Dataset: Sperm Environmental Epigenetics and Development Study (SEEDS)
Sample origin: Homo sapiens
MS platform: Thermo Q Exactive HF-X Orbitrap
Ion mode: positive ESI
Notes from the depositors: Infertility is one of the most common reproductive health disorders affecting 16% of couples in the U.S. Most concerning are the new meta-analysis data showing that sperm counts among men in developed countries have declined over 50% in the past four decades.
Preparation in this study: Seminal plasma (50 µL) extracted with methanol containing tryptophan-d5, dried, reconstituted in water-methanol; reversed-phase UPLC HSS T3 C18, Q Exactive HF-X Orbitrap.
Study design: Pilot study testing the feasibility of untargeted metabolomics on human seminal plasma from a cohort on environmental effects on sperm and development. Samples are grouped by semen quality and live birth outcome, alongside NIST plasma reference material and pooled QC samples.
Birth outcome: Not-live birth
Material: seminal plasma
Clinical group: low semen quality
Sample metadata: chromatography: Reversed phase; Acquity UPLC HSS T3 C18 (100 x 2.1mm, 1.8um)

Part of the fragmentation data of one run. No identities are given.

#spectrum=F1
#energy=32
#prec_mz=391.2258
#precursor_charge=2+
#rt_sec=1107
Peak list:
m=81.070;h=38
m=149.024;h=100
m=155.962;h=35
m=228.939;h=44
m=229.938;h=94
m=266.286;h=45
m=271.103;h=47
m=322.001;h=37
m=496.146;h=41
m=498.157;h=82
//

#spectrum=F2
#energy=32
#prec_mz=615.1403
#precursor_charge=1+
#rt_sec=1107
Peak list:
m=63.040;h=4
m=83.085;h=4
m=95.084;h=4
m=358.952;h=4
m=615.141;h=100
//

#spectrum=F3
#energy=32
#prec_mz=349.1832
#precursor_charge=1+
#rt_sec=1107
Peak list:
m=95.086;h=1
m=200.879;h=3
m=201.881;h=1
m=216.874;h=3
m=218.893;h=3
m=228.873;h=1
m=272.981;h=2
m=302.947;h=4
m=320.961;h=5
m=349.183;h=100
//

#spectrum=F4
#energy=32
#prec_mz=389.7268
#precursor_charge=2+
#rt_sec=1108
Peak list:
m=81.070;h=13
m=195.945;h=15
m=269.605;h=13
m=292.299;h=24
m=358.167;h=31
m=359.168;h=85
m=360.172;h=16
m=494.158;h=24
m=495.158;h=100
m=496.163;h=23
//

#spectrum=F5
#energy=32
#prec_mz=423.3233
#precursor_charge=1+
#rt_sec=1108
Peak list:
m=57.070;h=1
m=80.947;h=1
m=86.096;h=1
m=104.107;h=1
m=125.001;h=1
m=184.073;h=1
m=383.166;h=1
m=423.324;h=100
//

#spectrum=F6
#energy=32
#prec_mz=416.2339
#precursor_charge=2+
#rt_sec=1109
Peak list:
m=67.054;h=47
m=79.054;h=51
m=81.070;h=80
m=91.054;h=84
m=93.070;h=47
m=95.086;h=100
m=97.029;h=75
m=109.101;h=54
m=229.940;h=51
m=384.264;h=62
//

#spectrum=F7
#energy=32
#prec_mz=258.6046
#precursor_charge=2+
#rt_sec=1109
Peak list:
m=95.086;h=16
m=119.085;h=16
m=133.101;h=20
m=147.117;h=38
m=161.133;h=16
m=185.029;h=14
m=197.029;h=16
m=215.040;h=79
m=218.869;h=15
m=245.050;h=100
//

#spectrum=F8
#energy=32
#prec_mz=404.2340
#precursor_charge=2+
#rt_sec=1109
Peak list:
m=57.070;h=100
m=71.085;h=99
m=81.070;h=98
m=85.101;h=82
m=93.070;h=97
m=95.086;h=95
m=105.071;h=63
m=124.015;h=99
m=386.162;h=88
m=423.194;h=66
//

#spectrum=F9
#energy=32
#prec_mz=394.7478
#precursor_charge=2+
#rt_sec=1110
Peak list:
m=80.948;h=46
m=84.926;h=47
m=86.097;h=66
m=95.088;h=42
m=105.034;h=43
m=184.077;h=41
m=302.797;h=100
m=349.911;h=75
m=366.937;h=72
m=478.327;h=52
//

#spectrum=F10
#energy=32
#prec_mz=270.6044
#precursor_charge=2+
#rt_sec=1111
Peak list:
m=110.957;h=44
m=198.882;h=49
m=199.890;h=44
m=200.897;h=100
m=201.894;h=43
m=214.914;h=90
m=216.892;h=56
m=217.891;h=37
m=218.889;h=70
m=224.950;h=53
//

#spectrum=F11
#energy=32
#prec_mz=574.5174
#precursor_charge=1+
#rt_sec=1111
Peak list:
m=63.831;h=3
m=63.839;h=2
m=574.517;h=100
//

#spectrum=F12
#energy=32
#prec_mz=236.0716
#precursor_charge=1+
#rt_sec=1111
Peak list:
m=51.940;h=18
m=83.929;h=18
m=105.034;h=18
m=107.962;h=100
m=108.959;h=24
m=125.972;h=36
m=174.006;h=66
m=175.997;h=21
m=176.022;h=34
m=207.970;h=18
//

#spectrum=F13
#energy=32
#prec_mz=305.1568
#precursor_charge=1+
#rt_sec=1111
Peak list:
m=67.935;h=18
m=201.866;h=19
m=202.873;h=50
m=203.880;h=14
m=218.868;h=55
m=219.875;h=19
m=220.884;h=69
m=234.900;h=10
m=290.963;h=20
m=305.158;h=100
//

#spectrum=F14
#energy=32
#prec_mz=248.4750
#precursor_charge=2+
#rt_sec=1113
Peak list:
m=146.975;h=47
m=147.990;h=36
m=159.066;h=68
m=186.007;h=34
m=188.022;h=75
m=220.444;h=57
m=227.452;h=100
m=227.953;h=49
m=234.032;h=34
m=236.458;h=45
//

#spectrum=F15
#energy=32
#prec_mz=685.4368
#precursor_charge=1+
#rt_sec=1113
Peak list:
m=184.074;h=3
m=199.986;h=1
m=268.187;h=1
m=317.208;h=2
m=334.286;h=1
m=685.432;h=100
//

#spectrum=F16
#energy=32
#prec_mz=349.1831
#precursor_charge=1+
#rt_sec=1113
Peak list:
m=80.948;h=1
m=139.016;h=2
m=200.879;h=6
m=216.873;h=6
m=218.891;h=6
m=226.931;h=1
m=272.981;h=7
m=302.947;h=6
m=320.960;h=10
m=349.183;h=100
//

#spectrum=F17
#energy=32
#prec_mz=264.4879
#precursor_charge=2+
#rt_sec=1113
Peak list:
m=146.975;h=17
m=220.444;h=22
m=227.452;h=100
m=227.952;h=34
m=234.459;h=48
m=234.961;h=15
m=236.457;h=39
m=236.957;h=16
m=243.465;h=17
m=289.919;h=14
//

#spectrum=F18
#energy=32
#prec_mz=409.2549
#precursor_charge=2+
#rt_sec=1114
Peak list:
m=86.096;h=38
m=125.001;h=14
m=163.016;h=18
m=184.074;h=17
m=190.004;h=10
m=340.181;h=55
m=419.255;h=10
m=478.329;h=100
m=479.332;h=22
m=504.342;h=12
//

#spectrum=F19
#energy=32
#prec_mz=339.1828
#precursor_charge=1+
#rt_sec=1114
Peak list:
m=174.991;h=37
m=185.011;h=43
m=189.006;h=74
m=202.873;h=91
m=218.868;h=52
m=220.884;h=90
m=304.942;h=64
m=310.930;h=100
m=322.952;h=89
m=328.941;h=34
//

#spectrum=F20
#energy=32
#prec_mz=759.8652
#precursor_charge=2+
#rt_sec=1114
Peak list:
m=125.000;h=5
m=184.073;h=100
//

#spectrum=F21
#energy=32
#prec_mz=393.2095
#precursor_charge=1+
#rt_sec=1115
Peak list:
m=321.382;h=1
m=349.410;h=2
m=393.208;h=100
//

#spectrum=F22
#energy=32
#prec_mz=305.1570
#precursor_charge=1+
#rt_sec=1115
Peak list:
m=67.935;h=18
m=201.866;h=18
m=202.873;h=46
m=203.880;h=14
m=218.868;h=56
m=219.875;h=18
m=220.884;h=70
m=234.899;h=11
m=290.963;h=19
m=305.158;h=100
//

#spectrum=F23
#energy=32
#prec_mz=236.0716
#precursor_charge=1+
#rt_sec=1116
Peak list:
m=51.940;h=21
m=83.930;h=18
m=106.964;h=22
m=107.962;h=100
m=108.959;h=27
m=125.972;h=32
m=130.945;h=21
m=174.006;h=88
m=175.996;h=21
m=176.022;h=50
//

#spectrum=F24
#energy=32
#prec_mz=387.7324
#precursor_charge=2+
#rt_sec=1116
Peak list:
m=57.070;h=56
m=71.086;h=42
m=95.086;h=47
m=109.102;h=31
m=213.953;h=38
m=215.956;h=61
m=216.954;h=100
m=271.981;h=83
m=272.983;h=38
m=577.522;h=28
//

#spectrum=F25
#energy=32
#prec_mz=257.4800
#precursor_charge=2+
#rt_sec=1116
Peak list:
m=125.026;h=28
m=180.962;h=71
m=194.977;h=41
m=196.957;h=61
m=202.884;h=49
m=210.972;h=100
m=217.884;h=33
m=218.881;h=38
m=219.880;h=23
m=224.988;h=28
//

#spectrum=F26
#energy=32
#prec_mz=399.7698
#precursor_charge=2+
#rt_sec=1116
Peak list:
m=86.096;h=28
m=184.073;h=19
m=266.987;h=12
m=311.295;h=66
m=313.203;h=17
m=321.133;h=12
m=321.210;h=100
m=339.218;h=71
m=478.328;h=92
m=479.327;h=12
//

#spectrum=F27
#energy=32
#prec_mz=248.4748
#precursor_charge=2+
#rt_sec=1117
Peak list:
m=146.975;h=41
m=147.991;h=40
m=159.065;h=61
m=188.022;h=61
m=220.445;h=37
m=227.452;h=100
m=227.954;h=36
m=229.450;h=31
m=234.031;h=35
m=236.456;h=51
//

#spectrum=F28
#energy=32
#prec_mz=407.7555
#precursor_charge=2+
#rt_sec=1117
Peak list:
m=86.096;h=36
m=125.000;h=12
m=163.016;h=14
m=184.073;h=20
m=335.166;h=26
m=336.183;h=24
m=337.183;h=66
m=355.193;h=27
m=478.329;h=100
m=479.333;h=20
//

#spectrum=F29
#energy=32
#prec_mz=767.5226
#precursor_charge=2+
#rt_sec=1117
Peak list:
m=184.073;h=100
m=478.327;h=15
m=504.343;h=37
m=577.518;h=98
m=578.523;h=35
m=584.536;h=19
m=708.526;h=24
m=760.574;h=16
m=957.522;h=20
m=958.512;h=16
//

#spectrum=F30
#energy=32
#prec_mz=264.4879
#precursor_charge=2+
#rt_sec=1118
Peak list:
m=146.975;h=16
m=220.443;h=19
m=227.451;h=100
m=227.952;h=29
m=234.459;h=43
m=234.960;h=15
m=236.457;h=41
m=236.956;h=14
m=243.465;h=17
m=289.919;h=12
//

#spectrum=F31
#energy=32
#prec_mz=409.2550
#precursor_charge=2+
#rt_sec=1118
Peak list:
m=86.096;h=37
m=125.000;h=11
m=163.016;h=15
m=184.073;h=10
m=190.004;h=10
m=340.181;h=52
m=341.184;h=7
m=419.255;h=9
m=478.329;h=100
m=479.334;h=22
//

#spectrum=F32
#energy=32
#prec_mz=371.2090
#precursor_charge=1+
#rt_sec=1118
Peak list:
m=185.010;h=22
m=189.006;h=30
m=202.873;h=64
m=218.868;h=38
m=220.884;h=41
m=304.941;h=84
m=310.932;h=55
m=311.294;h=34
m=322.952;h=100
m=339.183;h=23
//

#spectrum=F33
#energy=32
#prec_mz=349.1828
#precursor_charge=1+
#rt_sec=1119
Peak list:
m=51.940;h=1
m=139.015;h=1
m=200.880;h=7
m=201.886;h=1
m=216.874;h=5
m=218.891;h=5
m=272.983;h=6
m=302.948;h=6
m=320.958;h=9
m=349.183;h=100
//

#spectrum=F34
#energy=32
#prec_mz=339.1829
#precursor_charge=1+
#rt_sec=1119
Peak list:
m=189.006;h=20
m=202.874;h=100
m=203.876;h=19
m=218.868;h=61
m=220.884;h=84
m=292.916;h=28
m=304.942;h=67
m=310.930;h=97
m=322.952;h=84
m=328.942;h=36
//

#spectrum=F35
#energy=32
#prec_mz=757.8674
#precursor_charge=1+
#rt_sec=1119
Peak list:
m=60.081;h=2
m=86.096;h=11
m=125.000;h=7
m=146.982;h=8
m=184.073;h=100
m=184.102;h=2
m=439.912;h=2
m=574.521;h=2
m=598.883;h=2
m=698.514;h=2
//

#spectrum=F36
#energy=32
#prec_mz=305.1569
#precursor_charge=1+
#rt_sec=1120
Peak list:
m=67.935;h=18
m=201.866;h=20
m=202.873;h=51
m=203.880;h=14
m=218.868;h=56
m=219.875;h=20
m=220.884;h=76
m=234.900;h=12
m=290.962;h=22
m=305.158;h=100
//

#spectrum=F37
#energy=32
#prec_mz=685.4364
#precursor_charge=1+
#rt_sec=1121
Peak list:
m=105.107;h=1
m=149.806;h=1
m=166.024;h=1
m=184.074;h=4
m=290.219;h=1
m=317.208;h=8
m=327.653;h=1
m=685.431;h=100
//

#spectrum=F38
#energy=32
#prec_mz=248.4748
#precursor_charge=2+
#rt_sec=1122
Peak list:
m=146.975;h=33
m=147.990;h=30
m=159.065;h=47
m=188.022;h=62
m=189.007;h=33
m=220.442;h=46
m=227.452;h=100
m=227.952;h=43
m=229.449;h=29
m=236.457;h=46
//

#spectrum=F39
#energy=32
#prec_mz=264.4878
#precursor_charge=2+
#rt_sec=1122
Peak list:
m=146.975;h=19
m=220.444;h=23
m=227.452;h=100
m=227.952;h=32
m=234.459;h=48
m=234.960;h=16
m=236.457;h=43
m=236.956;h=13
m=243.465;h=19
m=289.918;h=17
//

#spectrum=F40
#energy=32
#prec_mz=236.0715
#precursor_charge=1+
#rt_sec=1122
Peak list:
m=51.940;h=23
m=107.962;h=100
m=108.959;h=23
m=125.972;h=39
m=130.945;h=17
m=174.006;h=86
m=175.998;h=23
m=176.023;h=41
m=208.050;h=17
m=221.955;h=18
//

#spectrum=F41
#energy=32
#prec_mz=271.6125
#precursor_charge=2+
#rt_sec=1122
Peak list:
m=110.958;h=77
m=198.881;h=43
m=200.897;h=96
m=214.913;h=100
m=216.881;h=68
m=217.888;h=41
m=218.890;h=91
m=224.949;h=62
m=228.937;h=60
m=242.962;h=55
//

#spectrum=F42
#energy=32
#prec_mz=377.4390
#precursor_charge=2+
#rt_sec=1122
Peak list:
m=278.943;h=20
m=296.953;h=22
m=316.960;h=18
m=328.403;h=15
m=340.400;h=40
m=348.913;h=17
m=349.408;h=100
m=349.907;h=58
m=356.416;h=32
m=358.414;h=24
//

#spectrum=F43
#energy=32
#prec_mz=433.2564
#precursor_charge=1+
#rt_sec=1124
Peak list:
m=80.949;h=2
m=158.965;h=2
m=181.052;h=2
m=184.074;h=2
m=202.873;h=3
m=212.754;h=2
m=292.922;h=2
m=310.929;h=3
m=404.915;h=5
m=433.258;h=100
//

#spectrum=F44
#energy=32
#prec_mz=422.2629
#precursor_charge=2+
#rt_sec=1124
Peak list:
m=86.097;h=42
m=125.000;h=20
m=163.017;h=21
m=184.074;h=32
m=190.004;h=14
m=279.983;h=8
m=340.181;h=59
m=358.187;h=10
m=504.345;h=100
m=505.347;h=26
//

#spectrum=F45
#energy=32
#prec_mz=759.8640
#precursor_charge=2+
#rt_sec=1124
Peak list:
m=125.000;h=5
m=184.074;h=100
m=439.918;h=2
m=596.896;h=1
m=598.891;h=6
m=599.890;h=2
m=757.869;h=2
//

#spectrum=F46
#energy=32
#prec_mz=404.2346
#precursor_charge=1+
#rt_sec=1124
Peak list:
m=146.885;h=48
m=162.979;h=52
m=268.810;h=55
m=404.237;h=100
//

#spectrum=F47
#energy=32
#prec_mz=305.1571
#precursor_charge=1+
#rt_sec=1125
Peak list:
m=67.935;h=17
m=201.866;h=19
m=202.873;h=46
m=203.880;h=14
m=218.868;h=54
m=219.875;h=20
m=220.884;h=73
m=234.900;h=12
m=290.962;h=19
m=305.158;h=100
//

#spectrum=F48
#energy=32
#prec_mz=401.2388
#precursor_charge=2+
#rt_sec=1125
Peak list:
m=57.070;h=34
m=83.086;h=23
m=95.086;h=24
m=214.940;h=22
m=215.957;h=32
m=216.955;h=100
m=260.111;h=42
m=311.294;h=39
m=476.177;h=21
m=603.536;h=27
//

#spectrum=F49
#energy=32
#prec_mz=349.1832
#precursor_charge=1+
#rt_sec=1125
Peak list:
m=139.015;h=2
m=200.878;h=6
m=216.873;h=5
m=218.890;h=6
m=272.983;h=6
m=302.814;h=1
m=302.947;h=7
m=320.959;h=9
m=338.969;h=2
m=349.183;h=100
//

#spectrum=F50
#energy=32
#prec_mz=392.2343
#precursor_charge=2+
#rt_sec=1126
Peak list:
m=149.023;h=59
m=149.060;h=100
m=150.027;h=36
m=266.982;h=58
m=270.279;h=61
m=301.950;h=24
m=334.882;h=23
m=352.674;h=32
m=475.211;h=39
m=500.175;h=33
//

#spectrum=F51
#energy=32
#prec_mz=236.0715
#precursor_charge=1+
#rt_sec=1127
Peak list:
m=51.940;h=17
m=83.930;h=18
m=105.034;h=16
m=106.963;h=17
m=107.962;h=100
m=108.959;h=23
m=125.972;h=37
m=174.006;h=84
m=175.998;h=20
m=176.023;h=40
//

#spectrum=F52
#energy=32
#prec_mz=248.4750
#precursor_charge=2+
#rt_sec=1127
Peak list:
m=146.974;h=37
m=147.990;h=28
m=159.066;h=53
m=188.022;h=60
m=189.005;h=35
m=220.445;h=40
m=227.452;h=100
m=234.028;h=31
m=236.457;h=41
m=289.917;h=27
//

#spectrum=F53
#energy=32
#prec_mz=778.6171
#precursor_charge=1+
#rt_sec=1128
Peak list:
m=184.074;h=1
m=203.054;h=1
m=598.551;h=1
m=616.568;h=1
m=778.616;h=100
//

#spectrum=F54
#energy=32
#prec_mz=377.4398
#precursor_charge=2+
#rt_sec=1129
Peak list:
m=278.942;h=16
m=296.955;h=16
m=328.401;h=22
m=340.403;h=35
m=340.906;h=16
m=349.407;h=100
m=349.909;h=60
m=356.415;h=28
m=358.415;h=22
m=358.913;h=16
//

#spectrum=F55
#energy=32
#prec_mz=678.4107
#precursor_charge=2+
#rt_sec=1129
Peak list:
m=95.085;h=10
m=302.810;h=11
m=313.275;h=90
m=314.276;h=100
m=315.284;h=13
m=364.258;h=26
m=365.263;h=25
m=968.684;h=16
m=1333.842;h=75
m=1334.830;h=41
//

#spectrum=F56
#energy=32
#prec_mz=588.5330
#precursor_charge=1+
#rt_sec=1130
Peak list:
m=147.120;h=1
m=588.533;h=100
//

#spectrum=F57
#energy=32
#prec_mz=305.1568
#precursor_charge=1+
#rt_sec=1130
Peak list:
m=67.935;h=16
m=201.866;h=19
m=202.873;h=47
m=203.880;h=16
m=218.868;h=56
m=219.875;h=19
m=220.884;h=72
m=234.899;h=12
m=290.962;h=22
m=305.158;h=100
//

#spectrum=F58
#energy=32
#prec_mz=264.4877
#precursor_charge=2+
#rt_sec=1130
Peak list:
m=146.974;h=20
m=220.444;h=26
m=227.452;h=100
m=227.952;h=35
m=234.460;h=49
m=234.959;h=15
m=236.457;h=45
m=236.956;h=14
m=243.464;h=17
m=289.918;h=16
//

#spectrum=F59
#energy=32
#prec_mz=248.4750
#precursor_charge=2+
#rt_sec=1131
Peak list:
m=146.974;h=30
m=147.992;h=30
m=159.065;h=44
m=188.022;h=55
m=220.443;h=37
m=227.451;h=100
m=227.953;h=28
m=234.032;h=26
m=236.456;h=34
m=289.920;h=21
//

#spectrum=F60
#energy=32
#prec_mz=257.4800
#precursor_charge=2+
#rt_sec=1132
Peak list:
m=125.027;h=41
m=180.962;h=72
m=194.977;h=39
m=196.956;h=76
m=202.887;h=40
m=210.972;h=100
m=217.881;h=31
m=218.882;h=33
m=224.988;h=24
m=243.001;h=18
//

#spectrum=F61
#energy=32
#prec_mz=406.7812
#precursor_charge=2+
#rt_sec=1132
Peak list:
m=57.070;h=52
m=85.029;h=80
m=95.086;h=32
m=97.029;h=100
m=127.039;h=38
m=145.051;h=43
m=177.968;h=50
m=264.271;h=81
m=378.212;h=31
m=398.272;h=31
//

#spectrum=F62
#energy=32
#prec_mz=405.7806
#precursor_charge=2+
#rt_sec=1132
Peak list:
m=57.070;h=80
m=71.086;h=76
m=95.085;h=69
m=234.989;h=82
m=312.328;h=64
m=341.205;h=46
m=384.251;h=100
m=426.257;h=52
m=789.463;h=49
m=802.547;h=48
//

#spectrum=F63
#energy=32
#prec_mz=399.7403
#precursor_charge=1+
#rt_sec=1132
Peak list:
m=105.034;h=23
m=183.008;h=23
m=311.294;h=100
m=335.170;h=39
m=364.407;h=31
//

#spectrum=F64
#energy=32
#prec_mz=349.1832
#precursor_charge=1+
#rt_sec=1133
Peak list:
m=80.947;h=1
m=139.015;h=2
m=199.872;h=1
m=200.879;h=8
m=216.875;h=5
m=218.890;h=7
m=272.981;h=8
m=302.948;h=7
m=320.959;h=9
m=349.183;h=100
//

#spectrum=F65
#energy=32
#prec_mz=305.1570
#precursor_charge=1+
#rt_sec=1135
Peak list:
m=67.935;h=17
m=201.866;h=21
m=202.873;h=54
m=203.879;h=15
m=218.868;h=58
m=219.875;h=20
m=220.884;h=71
m=234.900;h=11
m=290.963;h=21
m=305.158;h=100
//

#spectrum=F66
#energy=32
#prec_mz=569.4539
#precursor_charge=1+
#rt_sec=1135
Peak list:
m=57.071;h=27
m=80.948;h=32
m=465.238;h=100
m=483.246;h=70
//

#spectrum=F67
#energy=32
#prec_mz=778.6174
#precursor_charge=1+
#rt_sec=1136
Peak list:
m=176.204;h=1
m=184.073;h=2
m=203.053;h=1
m=222.220;h=1
m=598.541;h=1
m=616.571;h=1
m=778.617;h=100
//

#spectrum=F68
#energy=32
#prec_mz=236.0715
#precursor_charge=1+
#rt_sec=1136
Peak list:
m=51.940;h=20
m=106.964;h=17
m=107.962;h=100
m=108.959;h=35
m=125.972;h=39
m=127.968;h=18
m=130.944;h=16
m=174.006;h=87
m=175.999;h=21
m=176.023;h=40
//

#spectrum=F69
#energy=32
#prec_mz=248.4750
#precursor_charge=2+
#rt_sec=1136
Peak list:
m=146.975;h=29
m=147.991;h=27
m=159.065;h=54
m=188.022;h=59
m=189.007;h=33
m=220.446;h=37
m=227.452;h=100
m=227.953;h=32
m=234.029;h=34
m=236.459;h=45
//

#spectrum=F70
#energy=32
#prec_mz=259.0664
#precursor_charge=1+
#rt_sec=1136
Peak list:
m=167.017;h=8
m=185.030;h=30
m=197.030;h=14
m=201.865;h=10
m=208.930;h=9
m=215.040;h=93
m=218.869;h=20
m=219.876;h=18
m=228.941;h=8
m=245.051;h=100
//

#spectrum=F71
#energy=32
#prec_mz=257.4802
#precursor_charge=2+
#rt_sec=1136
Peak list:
m=125.026;h=35
m=180.962;h=78
m=194.977;h=41
m=196.956;h=73
m=202.885;h=54
m=210.972;h=100
m=217.881;h=28
m=218.882;h=42
m=219.880;h=21
m=224.988;h=36
//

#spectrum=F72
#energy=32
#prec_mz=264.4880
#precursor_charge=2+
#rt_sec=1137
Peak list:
m=146.974;h=21
m=220.444;h=26
m=227.452;h=100
m=227.952;h=34
m=234.459;h=43
m=234.959;h=15
m=236.457;h=45
m=236.957;h=13
m=243.465;h=16
m=289.919;h=15
//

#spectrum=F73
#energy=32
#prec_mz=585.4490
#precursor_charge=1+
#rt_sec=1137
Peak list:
m=230.934;h=10
m=264.265;h=12
m=286.960;h=20
m=287.957;h=8
m=585.454;h=100
//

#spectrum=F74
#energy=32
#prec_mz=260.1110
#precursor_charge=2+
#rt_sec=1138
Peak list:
m=67.935;h=13
m=201.866;h=48
m=216.039;h=24
m=219.876;h=100
m=228.939;h=26
m=229.940;h=27
m=246.052;h=29
m=306.987;h=14
m=321.002;h=15
m=476.175;h=16
//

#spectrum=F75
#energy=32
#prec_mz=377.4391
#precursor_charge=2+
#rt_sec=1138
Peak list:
m=278.942;h=19
m=296.952;h=19
m=328.400;h=15
m=340.403;h=33
m=340.902;h=17
m=348.910;h=20
m=349.408;h=100
m=349.907;h=50
m=356.417;h=30
m=358.416;h=23
//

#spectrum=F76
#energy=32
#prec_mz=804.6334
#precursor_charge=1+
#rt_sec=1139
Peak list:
m=124.938;h=6
m=167.980;h=9
m=184.074;h=4
m=185.990;h=2
m=201.180;h=1
m=203.054;h=1
m=226.024;h=1
m=746.510;h=17
m=747.520;h=1
m=804.633;h=100
//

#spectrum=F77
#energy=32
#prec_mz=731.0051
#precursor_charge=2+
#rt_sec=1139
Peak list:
m=121.102;h=5
m=152.006;h=9
m=184.074;h=100
m=279.270;h=7
m=339.287;h=17
m=495.218;h=5
m=561.525;h=6
m=758.460;h=6
m=759.460;h=5
m=894.445;h=6
//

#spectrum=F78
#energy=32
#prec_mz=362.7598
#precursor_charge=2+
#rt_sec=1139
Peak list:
m=90.976;h=14
m=105.697;h=9
m=158.964;h=10
m=200.880;h=31
m=216.875;h=39
m=218.871;h=18
m=273.151;h=9
m=294.958;h=11
m=316.922;h=15
m=334.939;h=100
//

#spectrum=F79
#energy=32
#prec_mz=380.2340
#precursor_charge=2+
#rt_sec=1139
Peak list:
m=57.070;h=42
m=71.086;h=29
m=85.101;h=15
m=100.112;h=45
m=229.938;h=17
m=260.112;h=100
m=260.614;h=26
m=476.172;h=15
m=494.210;h=14
m=495.213;h=19
//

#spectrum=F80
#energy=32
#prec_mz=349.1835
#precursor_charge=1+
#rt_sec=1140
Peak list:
m=139.015;h=2
m=199.871;h=1
m=200.880;h=6
m=216.874;h=5
m=218.892;h=6
m=272.983;h=8
m=302.948;h=7
m=320.960;h=9
m=338.966;h=1
m=349.183;h=100
//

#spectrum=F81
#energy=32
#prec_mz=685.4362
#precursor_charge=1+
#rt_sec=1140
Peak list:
m=184.073;h=2
m=266.284;h=3
m=302.790;h=1
m=349.923;h=1
m=670.425;h=1
m=685.435;h=100
//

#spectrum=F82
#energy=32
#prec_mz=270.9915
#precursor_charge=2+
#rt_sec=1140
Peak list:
m=110.957;h=80
m=198.882;h=30
m=200.892;h=71
m=201.891;h=33
m=202.894;h=35
m=214.914;h=100
m=216.873;h=64
m=218.888;h=99
m=224.949;h=82
m=242.959;h=52
//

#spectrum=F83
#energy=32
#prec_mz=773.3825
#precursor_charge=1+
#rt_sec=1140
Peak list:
m=86.096;h=9
m=119.088;h=4
m=124.999;h=9
m=184.073;h=100
m=185.075;h=13
m=302.808;h=5
m=428.861;h=4
m=437.922;h=5
m=439.919;h=8
//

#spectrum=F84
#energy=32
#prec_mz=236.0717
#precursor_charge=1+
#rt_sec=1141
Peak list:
m=51.940;h=17
m=106.964;h=17
m=107.962;h=100
m=108.959;h=24
m=125.972;h=34
m=174.007;h=80
m=175.998;h=21
m=176.023;h=38
m=207.967;h=15
m=208.048;h=16
//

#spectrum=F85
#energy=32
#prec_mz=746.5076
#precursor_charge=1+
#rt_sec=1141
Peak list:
m=83.060;h=4
m=86.097;h=9
m=124.938;h=7
m=125.000;h=6
m=167.980;h=10
m=184.073;h=100
m=184.102;h=2
m=185.077;h=3
m=185.990;h=3
m=746.505;h=11
//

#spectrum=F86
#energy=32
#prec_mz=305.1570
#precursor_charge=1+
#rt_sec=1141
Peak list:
m=67.935;h=17
m=201.865;h=23
m=202.873;h=58
m=203.879;h=15
m=218.868;h=60
m=219.874;h=18
m=220.884;h=65
m=242.905;h=11
m=290.963;h=25
m=305.158;h=100
//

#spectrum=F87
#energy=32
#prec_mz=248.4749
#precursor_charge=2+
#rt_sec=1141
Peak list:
m=146.974;h=49
m=159.065;h=63
m=188.022;h=73
m=189.007;h=34
m=220.444;h=53
m=227.452;h=100
m=227.953;h=32
m=234.034;h=42
m=236.457;h=57
m=289.918;h=29
//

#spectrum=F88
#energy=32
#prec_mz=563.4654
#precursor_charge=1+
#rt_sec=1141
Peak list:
m=55.055;h=1
m=69.070;h=2
m=80.948;h=2
m=81.070;h=1
m=83.085;h=2
m=95.085;h=2
m=97.100;h=1
m=279.272;h=1
m=280.271;h=1
m=563.468;h=100
//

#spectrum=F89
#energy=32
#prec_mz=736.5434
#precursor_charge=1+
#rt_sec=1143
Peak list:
m=74.096;h=100
m=184.074;h=2
m=495.260;h=2
m=551.330;h=1
//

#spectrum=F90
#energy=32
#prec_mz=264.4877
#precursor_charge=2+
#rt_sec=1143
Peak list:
m=146.974;h=18
m=220.444;h=21
m=227.452;h=100
m=227.952;h=30
m=234.460;h=41
m=234.960;h=13
m=236.457;h=40
m=236.956;h=15
m=243.465;h=16
m=289.919;h=15
//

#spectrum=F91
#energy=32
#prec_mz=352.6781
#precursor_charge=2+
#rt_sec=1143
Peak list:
m=57.070;h=9
m=191.143;h=13
m=262.049;h=14
m=278.081;h=18
m=305.944;h=9
m=323.954;h=12
m=324.647;h=14
m=352.678;h=100
m=403.203;h=16
m=459.266;h=20
//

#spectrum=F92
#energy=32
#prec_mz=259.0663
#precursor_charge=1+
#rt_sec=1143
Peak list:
m=67.935;h=7
m=167.019;h=12
m=185.030;h=29
m=197.030;h=13
m=201.025;h=9
m=201.866;h=8
m=215.040;h=100
m=218.868;h=24
m=219.876;h=17
m=245.051;h=94
//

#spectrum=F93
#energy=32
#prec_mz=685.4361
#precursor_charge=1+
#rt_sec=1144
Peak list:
m=670.405;h=1
m=685.436;h=100
//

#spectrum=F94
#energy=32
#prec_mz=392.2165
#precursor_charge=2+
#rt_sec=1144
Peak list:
m=57.070;h=9
m=147.117;h=10
m=278.081;h=5
m=352.679;h=100
m=353.179;h=65
m=359.689;h=7
m=377.741;h=7
m=378.234;h=5
m=403.204;h=5
m=459.263;h=7
//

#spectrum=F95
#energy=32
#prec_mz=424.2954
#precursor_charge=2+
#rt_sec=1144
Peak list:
m=86.096;h=12
m=184.073;h=100
m=259.002;h=8
m=293.152;h=24
m=294.160;h=16
m=300.159;h=8
m=398.776;h=22
m=399.278;h=31
m=399.776;h=44
m=408.782;h=9
//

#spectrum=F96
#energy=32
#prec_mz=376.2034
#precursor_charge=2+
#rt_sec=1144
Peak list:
m=90.977;h=11
m=266.984;h=10
m=278.080;h=8
m=296.952;h=9
m=339.406;h=9
m=348.413;h=23
m=352.679;h=100
m=353.182;h=41
m=403.205;h=8
m=459.269;h=7
//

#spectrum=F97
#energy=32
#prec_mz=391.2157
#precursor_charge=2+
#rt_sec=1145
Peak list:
m=57.070;h=60
m=147.117;h=100
m=149.024;h=45
m=282.937;h=28
m=300.948;h=21
m=359.190;h=84
m=359.688;h=29
m=377.239;h=68
m=377.740;h=26
m=547.224;h=23
//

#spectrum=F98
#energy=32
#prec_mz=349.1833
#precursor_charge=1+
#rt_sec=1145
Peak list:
m=200.879;h=5
m=214.895;h=1
m=216.874;h=4
m=218.891;h=6
m=268.989;h=1
m=272.980;h=6
m=302.794;h=1
m=302.948;h=6
m=320.960;h=9
m=349.183;h=100
//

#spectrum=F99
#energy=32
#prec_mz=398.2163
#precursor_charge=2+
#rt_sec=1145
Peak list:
m=57.070;h=52
m=147.117;h=54
m=165.979;h=25
m=184.073;h=51
m=256.002;h=48
m=264.270;h=19
m=352.679;h=36
m=353.179;h=26
m=353.677;h=100
m=354.176;h=39
//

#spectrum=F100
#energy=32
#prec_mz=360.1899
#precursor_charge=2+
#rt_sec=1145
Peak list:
m=57.070;h=7
m=147.117;h=6
m=278.082;h=8
m=302.782;h=6
m=324.646;h=6
m=352.678;h=100
m=353.179;h=66
m=353.678;h=8
m=403.201;h=7
m=459.267;h=10
//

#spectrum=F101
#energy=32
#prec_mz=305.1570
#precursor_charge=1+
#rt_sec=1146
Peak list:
m=67.935;h=18
m=201.865;h=19
m=202.873;h=44
m=203.880;h=15
m=218.868;h=55
m=219.875;h=20
m=220.884;h=73
m=234.899;h=13
m=290.963;h=20
m=305.158;h=100
//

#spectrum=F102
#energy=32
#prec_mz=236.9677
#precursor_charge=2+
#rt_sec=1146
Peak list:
m=71.049;h=20
m=106.944;h=41
m=108.959;h=100
m=122.975;h=12
m=150.991;h=12
m=191.020;h=20
m=209.033;h=17
m=222.953;h=20
m=223.064;h=41
m=240.964;h=21
//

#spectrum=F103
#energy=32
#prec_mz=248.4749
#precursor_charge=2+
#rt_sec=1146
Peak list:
m=146.974;h=34
m=159.066;h=46
m=188.022;h=59
m=189.005;h=30
m=220.443;h=40
m=227.452;h=100
m=227.953;h=43
m=234.030;h=36
m=236.456;h=45
m=289.917;h=28
//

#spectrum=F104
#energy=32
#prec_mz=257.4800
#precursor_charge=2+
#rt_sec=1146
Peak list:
m=125.027;h=38
m=180.962;h=67
m=194.978;h=36
m=196.956;h=62
m=202.886;h=41
m=210.972;h=100
m=217.880;h=25
m=218.879;h=39
m=224.989;h=40
m=227.453;h=21
//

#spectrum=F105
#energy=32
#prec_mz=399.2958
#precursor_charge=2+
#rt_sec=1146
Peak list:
m=57.070;h=11
m=86.097;h=21
m=105.034;h=7
m=147.119;h=7
m=180.958;h=8
m=184.074;h=100
m=264.269;h=13
m=293.152;h=16
m=390.291;h=31
m=390.792;h=15
//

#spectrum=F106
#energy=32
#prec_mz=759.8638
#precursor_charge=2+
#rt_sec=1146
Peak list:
m=125.000;h=5
m=184.074;h=100
//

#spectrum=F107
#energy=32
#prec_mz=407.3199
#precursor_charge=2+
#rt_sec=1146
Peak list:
m=104.107;h=17
m=184.073;h=23
m=256.004;h=34
m=359.190;h=23
m=382.304;h=19
m=391.305;h=32
m=397.775;h=31
m=398.276;h=100
m=398.775;h=31
m=400.318;h=29
//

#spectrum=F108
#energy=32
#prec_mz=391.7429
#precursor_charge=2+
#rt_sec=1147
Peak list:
m=57.070;h=33
m=147.116;h=29
m=149.023;h=71
m=258.612;h=29
m=282.936;h=25
m=294.314;h=20
m=300.949;h=20
m=352.679;h=100
m=359.187;h=22
m=376.923;h=18
//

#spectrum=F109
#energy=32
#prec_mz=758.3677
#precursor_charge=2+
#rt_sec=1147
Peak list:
m=184.074;h=94
m=405.878;h=16
m=439.914;h=35
m=594.898;h=20
m=596.897;h=34
m=598.893;h=100
m=599.895;h=27
m=612.892;h=27
m=617.557;h=22
m=916.833;h=26
//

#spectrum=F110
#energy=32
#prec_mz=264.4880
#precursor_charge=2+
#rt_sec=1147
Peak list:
m=146.975;h=18
m=220.444;h=22
m=227.452;h=100
m=227.952;h=34
m=234.459;h=47
m=234.960;h=16
m=236.457;h=45
m=236.956;h=14
m=243.465;h=12
m=289.917;h=15
//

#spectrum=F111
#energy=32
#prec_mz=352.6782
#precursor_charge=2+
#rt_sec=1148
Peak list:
m=202.871;h=23
m=203.874;h=54
m=219.865;h=27
m=220.879;h=21
m=221.885;h=36
m=305.944;h=84
m=306.941;h=35
m=323.954;h=100
m=324.954;h=38
m=352.678;h=64
//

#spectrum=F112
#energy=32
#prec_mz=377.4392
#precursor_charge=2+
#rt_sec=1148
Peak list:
m=296.953;h=19
m=316.958;h=16
m=321.381;h=18
m=328.407;h=24
m=340.405;h=37
m=349.408;h=100
m=349.907;h=64
m=356.417;h=21
m=356.916;h=16
m=358.414;h=23
//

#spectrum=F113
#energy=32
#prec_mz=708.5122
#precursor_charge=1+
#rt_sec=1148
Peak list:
m=302.782;h=28
m=327.079;h=24
m=383.144;h=50
m=439.199;h=31
m=495.265;h=100
m=551.327;h=49
m=607.387;h=49
m=663.451;h=50
//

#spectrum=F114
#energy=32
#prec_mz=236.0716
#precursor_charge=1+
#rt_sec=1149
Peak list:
m=83.930;h=16
m=106.964;h=20
m=107.962;h=100
m=108.959;h=26
m=125.972;h=39
m=127.968;h=14
m=174.006;h=85
m=175.998;h=20
m=176.022;h=41
m=221.955;h=15
//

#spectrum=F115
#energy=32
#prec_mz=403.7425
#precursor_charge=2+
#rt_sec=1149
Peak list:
m=157.014;h=14
m=218.870;h=24
m=284.267;h=27
m=358.172;h=52
m=359.169;h=86
m=360.901;h=26
m=374.908;h=18
m=487.748;h=14
m=494.162;h=20
m=495.158;h=100
//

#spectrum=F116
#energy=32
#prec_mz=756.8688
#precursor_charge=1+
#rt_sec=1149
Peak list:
m=57.070;h=51
m=86.096;h=75
m=117.894;h=34
m=146.982;h=100
m=184.074;h=47
m=326.406;h=41
m=439.912;h=60
m=623.390;h=39
m=697.511;h=58
//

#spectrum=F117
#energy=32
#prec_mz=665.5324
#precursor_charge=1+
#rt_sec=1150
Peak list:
m=327.079;h=12
m=328.080;h=14
m=384.142;h=16
m=440.205;h=16
m=441.209;h=15
m=496.272;h=31
m=497.273;h=33
m=553.344;h=28
m=609.402;h=22
m=665.534;h=100
//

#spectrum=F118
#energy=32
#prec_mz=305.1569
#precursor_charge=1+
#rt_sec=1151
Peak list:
m=51.940;h=11
m=67.935;h=20
m=201.866;h=22
m=202.873;h=58
m=203.880;h=16
m=218.868;h=60
m=219.876;h=18
m=220.884;h=70
m=290.962;h=25
m=305.158;h=100
//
